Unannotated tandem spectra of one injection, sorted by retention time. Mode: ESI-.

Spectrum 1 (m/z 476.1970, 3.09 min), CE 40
116.072	221
201.072	293
202.079	999
203.087	856
255.133	86

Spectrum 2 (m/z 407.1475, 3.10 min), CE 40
116.072	48
201.072	296
202.079	999
203.087	844
308.079	93

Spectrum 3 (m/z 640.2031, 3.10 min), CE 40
116.072	216
201.071	304
202.079	999
203.087	829
255.135	52

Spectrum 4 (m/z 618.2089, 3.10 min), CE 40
116.072	104
201.072	289
202.055	41
202.079	999
203.087	739
315.144	57

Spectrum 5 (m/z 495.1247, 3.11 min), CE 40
116.072	54
201.071	281
202.079	999
203.087	876
274.062	44
331.120	59

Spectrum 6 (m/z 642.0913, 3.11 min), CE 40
201.071	292
202.079	999
203.087	828

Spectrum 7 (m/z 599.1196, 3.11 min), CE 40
61.989	54
116.072	121
201.072	298
202.079	999
203.086	900

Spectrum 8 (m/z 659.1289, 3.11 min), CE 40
61.988	47
116.072	44
201.072	325
202.079	999
203.087	893
636.883	43

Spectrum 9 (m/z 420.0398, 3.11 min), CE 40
116.072	124
116.972	44
174.031	71
201.072	253
202.079	999
203.087	720

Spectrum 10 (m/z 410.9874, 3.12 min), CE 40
59.014	68
201.071	286
202.079	999
203.087	774
246.982	78

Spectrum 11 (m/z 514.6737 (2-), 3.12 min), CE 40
78.959	233
134.047	100
201.072	270
202.079	999
203.087	887

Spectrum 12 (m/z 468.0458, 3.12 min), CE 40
59.014	88
141.017	103
201.072	247
202.079	999
203.087	779

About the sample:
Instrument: Thermo Orbitrap Exploris 120
Run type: pooled QC
Run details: chromatography: HILIC; Atlantis Premier BEH Z-HILIC Column (2.1 × 100 mm, 1.7 μm); material: Tumor cells
Data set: Metabolic Flux Analysis of Glycolysis and the Pentose Phosphate Pathway Using U-¹³C-Glucose Stable Isotope Tracing in Wild-type and sgTIGAR HT-29 Cl.16E Cells
Accession: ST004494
